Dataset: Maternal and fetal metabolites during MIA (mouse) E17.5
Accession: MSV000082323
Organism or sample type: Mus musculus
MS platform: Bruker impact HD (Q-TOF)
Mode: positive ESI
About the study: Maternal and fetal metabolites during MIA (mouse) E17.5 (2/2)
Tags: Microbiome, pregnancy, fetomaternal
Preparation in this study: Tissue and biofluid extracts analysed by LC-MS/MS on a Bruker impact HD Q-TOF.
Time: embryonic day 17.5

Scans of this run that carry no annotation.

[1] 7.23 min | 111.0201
strong (>30%): 77.9976 87.0019 88.0042 96.0084 97.0074 99.0119
medium (5-30%): 79.9987 81.9402 82.9936 88.0204 88.9521 93.0510 97.0271 97.0835 98.9473 100.0128 105.0118

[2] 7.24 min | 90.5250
strong (>30%): 79.0176 87.0039 88.0218
medium (5-30%): 88.0029

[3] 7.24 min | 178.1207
strong (>30%): 178.1233
medium (5-30%): 91.0530 119.0238 119.0458 120.0478 129.0370 131.0015 135.9654 149.0584 153.9344 160.9869 166.0105

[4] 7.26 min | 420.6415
strong (>30%): 299.1379 343.0966
medium (5-30%): 171.0668 198.1134 213.1081 227.1139 241.1324 271.1416 283.0779 287.1365 295.1399 300.1139 300.1441 321.0852 321.1216 325.0860 329.1494 333.1229 337.0828 341.1506 355.0974 356.0945 361.1052 362.0822 362.1129 367.0960 368.6551 385.1064 387.0240 391.1274 400.0858 400.1319 409.1369
weak (<5%): 216.0804 282.0988 291.1151

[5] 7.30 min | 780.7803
strong (>30%): 299.1391 309.1189 607.2522
medium (5-30%): 86.0956 184.0706 195.0877 271.1487 277.1292 282.1163 300.1416 310.1249 321.1228 322.1265 337.0836 355.0923 356.0959 475.1616 476.1706 479.1398 485.1485 497.1498 555.2598 608.2547 609.2482 623.2173 641.2269 642.2365 643.2206 693.9832 694.9986
weak (<5%): 120.0813 129.1036 288.1404 467.1429 550.2711 562.2872

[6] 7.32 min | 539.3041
strong (>30%): 441.3323 459.3412
medium (5-30%): 107.0859 442.3454 457.3318 460.3462 498.4889 510.0085
weak (<5%): 93.9485 94.0715 104.1096 136.0605 219.0496 291.1994 299.1295 321.9391 355.0953 378.0779 395.4807 396.0309 419.6881 423.3225 439.3101 442.4830 454.7025 489.5010 502.3991 503.2691 504.9139 507.5065 521.3022 523.3047 525.1343 525.2795 528.7097 529.9039

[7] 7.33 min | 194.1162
strong (>30%): 194.1146
medium (5-30%): 76.9710 89.0553 93.0687 121.0609 133.0672 134.9907 135.0385 152.1024 153.9540 159.0131 170.0903 170.9583 170.9742 176.9774
weak (<5%): 146.1659

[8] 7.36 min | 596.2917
strong (>30%): 555.2643 573.2756
medium (5-30%): 537.2527 556.2651 557.2794 574.2779
weak (<5%): 128.0804 130.0485 145.1030 389.1963 404.8249 417.3257 418.3385 419.2523 421.2712 458.2994 459.3499 470.1775 519.2404 520.2546 575.2674 575.2950

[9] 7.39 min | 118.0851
strong (>30%): 118.0856
medium (5-30%): 76.9277 100.9431 104.9417

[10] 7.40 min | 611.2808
strong (>30%): 130.0506 611.2780
medium (5-30%): 131.0815 141.0670 144.0062 146.1040 157.1017 298.2802 299.1439 311.1102 324.7059 371.2638 495.0627 507.1310 522.2373 537.2599
weak (<5%): 117.0489 123.0293 124.0249 147.1159 148.0022 150.1257 161.1021 163.0715 184.1681 211.0760 296.1051 435.2443 439.2807 446.2271 484.6729 511.8559 529.7416 573.2361 575.2902 593.2618

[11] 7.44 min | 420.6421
strong (>30%): 299.1397 409.1331
medium (5-30%): 135.1192 212.1284 213.1018 213.1402 223.1064 241.1286 253.0856 287.1372 299.0556 300.1194 301.0765 307.0782 321.1015 325.0905 326.0870 337.0646 337.0942 338.0959 341.1544 342.1209 343.0965 344.0952 353.1053 355.0894 361.1077 385.1100 397.1064 400.1317 401.1409 408.7777 410.1420 414.0037
weak (<5%): 282.0984 379.0933

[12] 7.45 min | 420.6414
strong (>30%): 287.1374 299.1377 343.0916 409.1322
medium (5-30%): 86.0938 121.1073 212.1071 212.1281 227.1120 228.0613 228.1230 240.1252 241.1336 269.1284 287.0987 288.1433 291.1080 300.1372 301.0789 321.0911 324.0776 325.0825 326.0583 337.0840 339.0956 340.8211 342.2415 342.3331 355.0899 371.2643 380.2492 380.7657 385.1027 391.1234 397.1012 401.1353

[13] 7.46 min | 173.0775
strong (>30%): 173.0772
medium (5-30%): 131.0623 131.9308 132.8939 132.9599 136.9484 142.9386 150.0120
weak (<5%): 155.0147

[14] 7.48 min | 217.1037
strong (>30%): 217.1067
medium (5-30%): 84.9588 85.0650 132.9576 133.9662 134.8838 140.0011 162.0330 165.9520 174.9880 176.0272 176.9358 176.9675 177.0011 178.0276 184.0783 192.9668 193.0007 195.0479 196.0664 214.1053 215.1048
weak (<5%): 151.9345 195.0759 195.8742 195.9870

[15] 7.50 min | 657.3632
strong (>30%): 187.0745 463.3206
medium (5-30%): 99.0814 121.0985 188.0756 189.1372 221.0339 243.9668 287.1443 289.2543 363.1019 374.2236 377.1678 400.0925 443.2181 445.3258 445.3546 446.2484 464.3380 477.2195 482.3806 512.2486 534.6600 549.2214 553.1163 572.2193 596.2591 612.8527 616.2037 621.3835 639.3550 640.3619 641.3492 654.2687 655.1550 655.3148

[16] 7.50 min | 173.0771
strong (>30%): 173.0763
medium (5-30%): 116.9292 126.0403 132.0024 132.9570 137.0589 149.9358 150.0148 155.9767 160.0918 167.9653
weak (<5%): 130.0544

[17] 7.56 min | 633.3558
strong (>30%): 633.3575
medium (5-30%): 81.0683 85.0285 92.0565 117.0677 121.1047 129.1012 130.0504 133.1006 144.1011 148.1198 165.0939 169.0967 226.1180 226.9476 237.1102 283.0428 285.1400 299.1070 299.1386 327.1619 373.1584 411.2674 437.1783 450.1504 503.1913 511.6547 516.8920 541.2469 565.9915 571.2639 572.1066 572.7392 589.2762 627.1275 631.2300

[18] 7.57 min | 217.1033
strong (>30%): 217.1014
medium (5-30%): 97.9959 98.0621 116.1069 116.9841 130.9794 132.9576 140.0067 152.9723 155.9579 157.0943 159.0114 162.0958 173.0064 174.9442 176.0919 176.9521 185.0120 191.9723 192.9660 192.9996 194.9991 206.9809
weak (<5%): 158.0060

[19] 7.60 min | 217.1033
strong (>30%): 217.1040
medium (5-30%): 90.9736 113.0252 133.9273 135.9221 137.1342 139.9955 140.9927 151.9241 157.0072 174.9433 175.9716 192.9147 194.9779
weak (<5%): 156.9806 171.0744 212.0651

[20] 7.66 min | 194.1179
strong (>30%): 135.0420 194.1142
medium (5-30%): 99.9860 123.0779 125.9664 136.0497 158.0184 171.0063 175.0952 176.0667 179.9940 190.9804 192.0582

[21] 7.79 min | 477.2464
strong (>30%): 477.2454
medium (5-30%): 81.0693 121.0971 122.0238 135.0763 136.9683 147.0643 156.0764 173.1361 176.0149 217.1948 223.0168 226.8925 241.0307 242.0391 243.0189 289.0924 299.1121 324.2444 335.2395 337.2369 345.0511 358.2340 391.2414 394.4638 403.2018 407.7114 415.2126 415.9897 416.2126 437.1801 452.5303 466.2122 474.2586 475.1754 475.2603

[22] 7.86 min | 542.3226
strong (>30%): 184.0720 542.3266
medium (5-30%): 104.1055 119.0832 124.9974 282.2850 395.4795 481.2309 498.4969 510.0034 524.3173 540.3142
weak (<5%): 105.1059 145.1018 185.0820 216.9384 238.9633 258.1096 300.2917 342.0880 359.2510 395.1151 454.9399 462.1465 498.9817 501.0115 507.4961 508.0000 508.2267 508.2792 519.0125 522.0167 526.7097 530.9865 535.3096 540.2241

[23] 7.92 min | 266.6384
strong (>30%): 86.0950 104.1045 112.9927 124.9973 136.9298 162.9482 172.9522 180.9556 184.0709 240.0993
medium (5-30%): 118.9190 128.9539 145.0604 154.0483 154.8982 163.0142 166.9355 167.0446 178.0547 192.9531 210.9640 224.0093 225.0997 243.9175 246.9951 258.0367

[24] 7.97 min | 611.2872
strong (>30%): 611.2871
medium (5-30%): 297.1238 325.1522
weak (<5%): 183.0886 209.1098 210.1130 215.1194 225.0986 227.1163 237.1083 238.1044 267.1153 269.1290 271.1084 279.1158 281.1267 282.1251 298.1290 299.1397 300.1375 315.1418 326.1594 327.1714 328.1703 421.1652 430.1632 435.1773 449.1957 450.1918 462.2039 465.2340 472.6608 478.2260 523.2343 595.2690 609.3637

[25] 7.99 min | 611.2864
strong (>30%): 297.1225 611.2890
medium (5-30%): 325.1523
weak (<5%): 183.0943 204.1076 209.1061 225.0998 227.0681 228.0445 238.1071 239.1204 267.1075 269.1587 279.1116 285.1185 298.1251 299.0501 301.1537 309.1195 319.9348 330.1560 371.0502 376.1609 388.1601 406.1530 409.1615 435.1842 451.2068 466.2315 476.1715 488.1582 503.1734 522.3101 538.2489 565.2374 572.2692

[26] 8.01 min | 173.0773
strong (>30%): 173.0776
medium (5-30%): 84.9527 114.9703 121.0853 130.9302 131.9281 131.9582 133.0408 133.9285 146.1103 149.9419 155.9646 159.9532 169.9430
weak (<5%): 150.0143 151.9367

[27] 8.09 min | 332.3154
strong (>30%): 284.2981 332.3163
medium (5-30%): 122.0809 220.8481 240.1076 240.2707 250.0328 286.2964 312.7871
weak (<5%): 86.1042 125.9997 130.8830 136.9289 149.0300 184.0798 192.9530 196.1102 199.0893 216.9086 228.9567 238.9865 243.0666 256.0038 270.2745 275.1072 282.2836 288.2924 297.3662 306.2175 308.9727 311.0532 314.3059 314.9836 315.2184 330.2999

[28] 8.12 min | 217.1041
strong (>30%): 217.1032
medium (5-30%): 84.9643 116.9883 131.9732 132.9578 133.9296 158.0097 172.0957 174.9542 176.9480 181.0258 186.9269 190.9572 191.9686 195.0056 195.0861 197.8838 206.1016
weak (<5%): 140.0013 156.9571 174.9946 198.9703 210.9736

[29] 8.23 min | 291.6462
strong (>30%): 88.0364 106.0489 118.9163 136.9312 138.1031 141.1138 154.9391 158.0383 162.9485 180.9566 181.0275 184.0724 198.9648 210.9627 228.9758 273.1862 283.1472
medium (5-30%): 86.0996 91.0498 112.9908 127.0736 130.9962 155.0806 166.0620 167.0430 186.9501 188.9173 190.9587 220.0546 232.9833 239.0516 245.0858 246.9354 255.1301 290.0999

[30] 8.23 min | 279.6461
strong (>30%): 104.1040 118.9878 123.1164 131.0016 154.9518 162.9489 172.9377 184.0717 198.9734 199.0316 207.0976 216.0647 219.0129 219.1138 225.9658 233.1202 234.9215 240.0279 240.0962 259.0666 268.9615 271.1520 273.1219 274.0041 278.0779 278.1338
